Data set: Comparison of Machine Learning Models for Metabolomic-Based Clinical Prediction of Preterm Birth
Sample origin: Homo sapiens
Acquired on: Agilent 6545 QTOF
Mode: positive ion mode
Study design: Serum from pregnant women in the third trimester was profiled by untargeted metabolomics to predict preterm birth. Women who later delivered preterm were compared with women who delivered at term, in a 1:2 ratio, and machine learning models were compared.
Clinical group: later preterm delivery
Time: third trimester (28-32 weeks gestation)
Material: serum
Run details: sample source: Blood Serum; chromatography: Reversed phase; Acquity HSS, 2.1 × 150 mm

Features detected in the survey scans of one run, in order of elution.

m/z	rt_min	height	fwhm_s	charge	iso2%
419.260	6.78	6.1e2	7	-	-
237.146	6.79	1.8e3	5	-	-
237.109	6.79	1.4e3	8	-	-
334.237	6.79	8.6e2	3	-	-
158.154	6.79	5.3e2	3	-	-
112.059	6.79	4.6e2	3	-	-
404.738	6.80	5.8e2	10	-	-
123.080	6.80	5.5e2	5	-	-
183.101	6.80	6.4e2	6	-	-
126.549	6.81	1.0e3	4	-	-
244.263	6.81	7.9e2	4	-	-
210.146	6.81	5.0e2	4	-	-
142.122	6.81	4.4e2	3	-	-
217.081	6.81	7.8e2	4	-	-
178.122	6.81	4.0e2	5	-	-
249.145	6.82	1.4e3	5	-	-
277.104	6.82	1.4e3	4	-	-
426.751	6.82	5.3e2	9	-	-
200.104	6.82	4.3e2	4	-	-
153.091	6.83	4.2e2	2	-	-
448.764	6.83	5.0e2	9	-	-
231.098	6.83	4.3e2	12	-	-
164.078	6.84	8.6e2	3	-	-
271.189	6.84	6.2e2	4	-	-
289.200	6.84	4.4e2	2	-	-
448.263	6.85	1.0e3	8	-	-
292.190	6.85	8.2e2	6	-	-
177.088	6.85	6.9e2	4	-	-
211.596	6.85	5.3e2	4	-	-
325.161	6.85	4.7e2	34	-	-
426.250	6.85	1.3e3	9	-	-
155.107	6.85	6.3e2	5	-	-
219.174	6.85	5.7e2	3	-	-
585.269	6.86	5.5e2	3	-	-
277.140	6.86	9.8e2	6	-	-
285.166	6.86	4.3e2	1	-	-
122.097	6.86	4.0e2	16	-	-
470.276	6.88	7.3e2	10	2	-
264.157	6.89	7.0e2	4	-	-
389.213	6.89	5.5e2	9	-	-
337.125	6.89	1.6e3	4	-	-
205.120	6.89	5.1e2	7	-	-
473.234	6.89	4.9e2	3	-	-
315.176	6.89	4.3e2	5	-	-
262.141	6.90	6.5e2	3	-	-
349.161	6.90	4.0e2	4	-	-
263.161	6.90	1.4e3	4	-	-
202.120	6.91	5.3e2	3	-	-
149.540	6.91	4.5e2	3	-	-
195.138	6.91	1.2e3	5	-	-
238.146	6.91	9.1e2	4	-	-
112.036	6.91	8.2e2	4	-	-
492.289	6.91	6.8e2	7	-	-
323.145	6.91	6.4e2	10	-	-
293.171	6.91	6.0e2	12	-	-
295.070	6.91	5.8e2	5	-	-
355.171	6.91	5.7e2	4	-	-
230.175	6.91	4.2e2	4	-	-
367.172	6.91	4.1e2	9	-	-
203.128	6.92	1.1e3	3	-	-
302.044	6.92	9.4e2	4	-	-
287.079	6.92	8.6e2	4	-	-
301.198	6.92	8.1e2	6	-	-
222.102	6.93	2.8e3	3	2	-
157.122	6.93	1.5e3	4	-	-
443.194	6.93	1.3e3	2	-	-
142.056	6.93	1.2e3	4	-	-
282.101	6.93	1.1e3	4	-	-
153.091	6.93	9.9e2	4	-	-
107.086	6.93	8.0e2	5	-	-
167.065	6.93	5.0e2	4	-	-
298.072	6.93	4.9e2	3	-	-
309.062	6.93	4.7e2	4	-	-
125.096	6.93	2.3e3	3	-	-
132.549	6.93	2.1e3	4	-	-
212.019	6.93	2.0e3	4	-	-
271.151	6.93	8.6e2	4	-	-
326.051	6.93	7.3e2	5	-	-
339.140	6.93	4.1e2	8	-	-
135.081	6.94	1.4e3	4	-	-
439.193	6.94	5.0e2	6	-	-
198.185	6.94	4.5e2	3	-	-
162.068	6.94	4.4e2	3	-	-
209.117	6.94	2.7e3	3	-	-
241.119	6.94	1.3e3	3	-	-
223.094	6.94	1.0e3	4	-	-
91.054	6.95	4.1e2	5	-	-
163.039	6.95	5.9e2	4	-	-
514.302	6.95	5.8e2	6	-	-
213.147	6.96	2.1e3	4	-	-
423.198	6.96	1.3e3	4	-	-
115.963	6.96	4.3e2	22	-	-
158.154	6.96	5.9e2	4	-	-
433.240	6.96	5.1e2	9	-	-
249.109	6.96	4.6e2	5	-	-
283.114	6.96	4.3e2	5	-	-
251.161	6.97	7.4e2	17	-	-
355.208	6.97	6.1e2	3	-	-
279.039	6.97	2.1e3	3	-	-
277.133	6.97	4.5e2	4	-	-
217.047	6.98	4.9e2	3	-	-
337.161	7.00	2.4e3	4	1	-
91.007	7.00	5.1e2	91	-	-
186.956	7.01	8.8e2	59	-	-
237.109	7.01	2.3e3	4	-	-
253.140	7.02	1.0e3	7	-	-
295.114	7.02	6.7e2	4	-	-
186.149	7.03	1.3e3	3	-	-
142.976	7.04	1.1e3	89	-	-
283.150	7.04	4.9e2	5	-	-
447.291	7.04	1.8e3	6	1	-
483.255	7.04	1.0e3	4	-	-
173.164	7.04	7.3e2	3	-	-
381.187	7.05	6.4e2	7	-	-
265.140	7.05	8.7e2	21	-	-
337.197	7.05	5.1e2	4	-	-
233.114	7.06	1.2e3	9	-	-
339.140	7.06	4.9e2	5	-	-
535.343	7.06	9.1e2	10	1	-
292.190	7.06	4.8e2	3	-	-
292.151	7.07	1.6e3	3	-	-
119.086	7.07	6.9e2	4	-	-
236.066	7.07	5.3e2	4	-	-
133.064	7.07	1.2e3	4	-	-
221.115	7.08	2.1e3	4	-	-
189.023	7.08	1.2e3	3	-	-
230.049	7.08	1.1e3	3	-	-
291.018	7.08	6.4e2	4	-	-
421.182	7.08	6.3e2	4	-	-
291.120	7.08	4.8e2	4	-	-
579.370	7.09	1.4e3	10	1	-
331.151	7.09	1.2e3	4	-	-
223.130	7.09	1.0e3	5	-	-
151.075	7.09	9.1e2	3	-	-
235.027	7.09	8.6e2	4	-	-
491.317	7.09	7.1e2	9	-	-
276.054	7.09	4.8e2	4	-	-
263.024	7.09	4.6e2	3	-	-
279.156	7.10	2.6e3	4	1	-
623.396	7.10	1.4e3	9	1	-
253.104	7.10	1.1e3	4	-	-
211.094	7.10	5.4e2	5	-	-
315.177	7.11	2.5e3	4	1	-
104.008	7.11	4.0e2	7	-	-
327.176	7.12	8.8e2	4	-	-
101.949	7.12	1.7e3	81	-	-
667.422	7.12	1.4e3	9	1	-
585.269	7.12	1.0e3	3	-	-
128.951	7.13	1.2e3	92	-	-
755.474	7.13	5.8e2	11	-	-
341.192	7.14	2.8e3	5	1	-
411.245	7.14	1.5e3	10	-	-
389.232	7.14	1.5e3	8	-	-
711.448	7.14	1.1e3	9	1	-
433.760	7.14	6.8e2	10	-	-
367.218	7.15	1.2e3	9	-	-
535.285	7.15	6.0e2	8	-	-
160.957	7.15	5.6e2	61	-	-
276.129	7.15	5.6e2	4	-	-
142.041	7.15	4.8e2	4	-	-
490.297	7.15	4.2e2	5	-	-
163.075	7.16	2.0e3	9	-	-
433.259	7.16	1.6e3	10	-	-
455.772	7.16	7.0e2	9	-	-
117.069	7.16	5.4e2	4	-	-
205.119	7.16	1.0e3	4	-	-
308.939	7.16	9.5e2	4	-	-
145.065	7.16	7.8e2	4	-	-
389.733	7.16	6.2e2	9	-	-
284.960	7.17	2.0e3	4	-	-
209.114	7.17	1.9e3	4	-	-
306.942	7.17	9.7e2	4	-	-
279.119	7.17	6.3e2	7	-	-
286.958	7.17	2.1e3	4	-	-
288.954	7.17	6.2e2	4	-	-
369.122	7.17	5.2e2	2	-	-
381.118	7.17	4.2e2	3	-	-
294.158	7.18	2.4e3	3	2	-
227.059	7.18	2.0e3	3	-	-
382.143	7.18	1.7e3	4	-	-
320.182	7.18	1.1e3	4	-	-
171.101	7.18	8.4e2	4	-	-
411.747	7.18	6.9e2	9	-	-
295.069	7.18	6.6e2	4	-	-
404.125	7.18	6.0e2	4	-	-
329.103	7.18	5.5e2	4	-	-
203.094	7.18	4.6e2	3	-	-
359.137	7.18	1.6e3	3	1	-
587.308	7.18	1.4e3	3	1	-
239.163	7.18	1.1e3	4	-	-
376.126	7.18	7.0e2	4	-	-
398.108	7.18	6.9e2	4	-	-
185.569	7.18	4.8e2	4	-	-
254.246	7.18	4.7e2	3	-	-
609.290	7.18	4.1e2	2	-	-
158.154	7.19	1.1e3	4	-	-
125.095	7.19	8.4e2	4	-	-
328.096	7.19	7.9e2	4	-	-
455.271	7.20	1.3e3	9	-	-
122.097	7.20	4.3e2	20	-	-
301.198	7.20	1.4e3	4	-	-
477.285	7.20	1.2e3	10	-	-
300.198	7.21	5.8e2	3	-	-
277.119	7.21	1.1e3	3	-	-
499.297	7.21	9.7e2	9	2	-
373.218	7.21	7.7e2	5	-	-
626.352	7.21	6.6e2	3	-	-
321.165	7.21	5.5e2	14	-	-
324.213	7.21	5.5e2	6	-	-
118.036	7.21	4.7e2	3	-	-
648.334	7.21	4.4e2	3	-	-
160.544	7.22	2.2e3	4	2	-
138.549	7.22	2.0e3	3	-	-
252.634	7.22	1.1e3	3	-	-
130.533	7.22	6.6e2	3	-	-
260.080	7.22	6.2e2	2	-	-
543.323	7.22	6.1e2	10	-	-
553.230	7.22	5.3e2	3	-	-
430.293	7.22	4.9e2	3	-	-
279.053	7.22	4.9e2	3	-	-
488.297	7.22	2.0e3	4	1	-
466.315	7.22	2.0e3	3	1	-
325.058	7.22	8.2e2	2	-	-
353.192	7.22	7.4e2	5	-	-
521.311	7.22	7.1e2	10	2	-
241.107	7.22	7.0e2	3	-	-
412.283	7.22	6.4e2	3	-	-
477.785	7.23	5.7e2	10	-	-
311.145	7.23	4.8e2	9	-	-
285.070	7.23	1.9e3	4	-	-
313.160	7.23	7.0e2	4	-	-
249.107	7.24	2.6e3	4	2	-
339.177	7.24	2.4e3	5	1	-
391.207	7.24	1.2e3	4	-	-
361.710	7.24	4.7e2	3	-	-
309.129	7.24	4.4e2	4	-	-
565.337	7.24	4.1e2	9	-	-
266.145	7.25	2.0e3	4	2	-
497.204	7.25	9.6e2	2	-	-
253.104	7.25	5.1e2	6	-	-
112.991	7.25	4.6e2	5	-	-
543.825	7.25	4.1e2	6	-	-
358.182	7.25	1.9e3	2	2	-
150.072	7.25	1.4e3	4	-	-
217.119	7.25	8.9e2	4	-	-
375.221	7.25	4.3e2	2	-	-
248.117	7.25	4.2e2	3	-	-
195.137	7.25	4.1e2	6	-	-
170.083	7.26	1.4e3	4	2	-
57.069	7.26	1.3e3	5	-	-
313.096	7.26	1.2e3	4	-	-
521.261	7.26	1.1e3	3	-	-
230.144	7.26	8.0e2	3	-	-
190.000	7.26	6.2e2	3	-	-
490.221	7.26	6.1e2	3	-	-
538.252	7.26	5.9e2	3	-	-
246.118	7.26	5.6e2	3	-	-
371.098	7.26	4.7e2	4	-	-
414.299	7.26	4.6e2	4	-	-
188.000	7.26	1.3e3	4	-	-
327.140	7.26	1.3e3	6	-	-
109.101	7.26	8.5e2	5	-	-
255.117	7.26	6.2e2	4	-	-
405.078	7.26	5.5e2	4	-	-
237.146	7.26	5.1e2	12	-	-
318.075	7.26	4.5e2	4	-	-
145.122	7.26	4.2e2	4	-	-
432.308	7.26	4.0e2	3	-	-
172.028	7.27	1.8e3	4	-	-
345.223	7.27	1.2e3	11	-	-
388.087	7.27	4.5e2	4	-	-
208.169	7.28	1.0e3	3	-	-
175.080	7.28	6.5e2	5	-	-
283.150	7.28	6.3e2	5	-	-
499.250	7.28	2.2e3	4	1	-
191.104	7.28	5.9e2	5	-	-
265.177	7.29	1.7e3	7	-	-
389.249	7.30	2.0e3	10	-	-
386.252	7.30	4.6e2	2	-	-
440.247	7.30	4.3e2	8	-	-
295.070	7.31	8.6e2	4	-	-
247.130	7.31	2.9e3	4	1	-
433.275	7.31	1.4e3	10	-	-
96.960	7.31	6.6e2	65	-	-
291.156	7.32	5.8e2	22	-	-
219.099	7.32	5.3e2	5	-	-
205.119	7.32	6.5e2	6	-	-
410.288	7.32	5.8e2	4	-	-
193.120	7.33	1.4e3	6	-	-
337.198	7.34	4.0e2	7	-	-
477.301	7.34	9.0e2	9	-	-
163.075	7.35	1.7e3	4	-	-
239.127	7.36	1.8e3	4	-	-
329.194	7.36	5.0e2	5	-	-
91.504	7.36	1.3e3	35	-	-
159.554	7.36	8.3e2	3	-	-
521.326	7.36	5.9e2	5	-	-
70.991	7.36	5.7e2	27	-	-
105.033	7.36	5.6e2	3	-	-
391.208	7.37	1.4e3	4	1	-
355.210	7.37	9.6e2	4	-	-
216.097	7.37	8.0e2	3	-	-
169.053	7.37	7.4e2	3	-	-
206.088	7.37	6.5e2	3	-	-
311.182	7.37	1.9e3	5	-	-
271.049	7.37	8.8e2	3	-	-
243.055	7.37	8.7e2	3	-	-
199.180	7.37	5.8e2	4	-	-
355.142	7.37	4.6e2	2	-	-
69.994	7.38	1.1e3	48	-	-
296.255	7.38	7.7e2	5	-	-
390.250	7.38	7.4e2	6	-	-
210.080	7.38	7.4e2	3	-	-
205.143	7.39	5.3e2	2	-	-
158.154	7.39	4.8e2	3	-	-
387.205	7.39	4.4e2	1	-	-
402.169	7.39	4.3e2	1	-	-
233.113	7.40	1.0e3	4	-	-
237.109	7.40	5.6e2	9	-	-
332.182	7.41	1.9e3	3	-	-
128.115	7.41	4.3e2	8	-	-
172.028	7.41	2.4e3	9	-	-
367.171	7.41	1.6e3	4	-	-
263.123	7.42	2.2e3	7	-	-
315.163	7.42	5.3e2	3	-	-
57.069	7.42	1.9e3	8	-	-
175.080	7.42	1.0e3	9	-	-
230.248	7.42	9.0e2	6	-	-
357.192	7.42	8.6e2	4	-	-
623.229	7.42	7.5e2	4	-	-
151.567	7.42	7.3e2	8	-	-
589.248	7.42	5.7e2	4	-	-
179.070	7.42	5.1e2	6	-	-
277.921	7.42	5.0e2	13	-	-
230.144	7.43	2.8e3	4	2	-
188.000	7.43	2.2e3	6	-	-
248.117	7.43	1.7e3	4	2	-
373.663	7.43	1.2e3	4	2	-
365.124	7.43	1.1e3	4	-	-
369.188	7.43	1.0e3	7	-	-
313.096	7.43	9.1e2	8	-	-
223.049	7.43	8.0e2	4	-	-
488.225	7.43	7.5e2	3	-	-
191.996	7.43	6.4e2	5	-	-
376.184	7.43	5.6e2	3	-	-
90.976	7.43	5.2e2	21	-	-
410.069	7.43	4.8e2	4	-	-
326.117	7.43	4.5e2	4	-	-
525.254	7.43	4.3e2	5	-	-
366.682	7.43	4.1e2	4	-	-
472.209	7.43	4.0e2	2	-	-
309.128	7.43	2.7e3	6	-	-
240.129	7.43	2.3e3	5	2	-
388.088	7.43	2.3e3	4	-	-
355.194	7.43	1.8e3	4	2	-
349.156	7.43	1.6e3	5	-	-
190.001	7.43	1.5e3	5	-	-
325.092	7.43	1.5e3	5	-	-
356.194	7.43	1.5e3	4	2	-
109.101	7.43	1.4e3	7	-	-
475.256	7.43	1.4e3	4	-	-
183.069	7.43	1.3e3	5	-	-
482.739	7.43	1.1e3	4	2	-
319.082	7.43	1.1e3	5	-	-
456.283	7.43	1.0e3	4	2	-
243.941	7.43	9.1e2	4	-	-
145.122	7.43	7.5e2	4	-	-
606.239	7.43	7.4e2	4	-	-
350.217	7.43	6.9e2	3	-	-
260.931	7.43	6.2e2	4	-	-
259.136	7.43	5.9e2	4	-	-
307.102	7.43	5.6e2	6	-	-
231.143	7.43	5.3e2	4	-	-
359.184	7.43	5.2e2	7	-	-
305.911	7.43	5.1e2	5	-	-
283.129	7.43	4.4e2	5	-	-
485.260	7.43	4.3e2	4	-	-
192.944	7.43	4.1e2	6	-	-
512.203	7.44	1.3e3	4	1	-
364.116	7.44	9.7e2	6	-	-
511.232	7.44	6.9e2	4	-	-
574.173	7.44	5.8e2	5	-	-
453.208	7.44	5.4e2	5	-	-
361.127	7.44	5.3e2	5	-	-
245.621	7.44	5.2e2	3	-	-
473.065	7.44	5.1e2	5	-	-
393.080	7.44	4.2e2	4	-	-
249.115	7.44	4.0e2	2	-	-
371.097	7.44	2.4e3	5	-	-
405.078	7.44	1.5e3	6	-	-
257.106	7.44	1.2e3	5	-	-
321.084	7.44	7.5e2	4	-	-
456.075	7.44	6.0e2	4	-	-
401.219	7.44	6.0e2	4	-	-
543.244	7.44	4.2e2	4	-	-
276.156	7.45	1.8e3	4	-	-
366.181	7.45	1.2e3	5	-	-
367.125	7.45	5.1e2	4	-	-
287.132	7.46	4.8e2	8	-	-
361.198	7.46	4.1e2	9	-	-
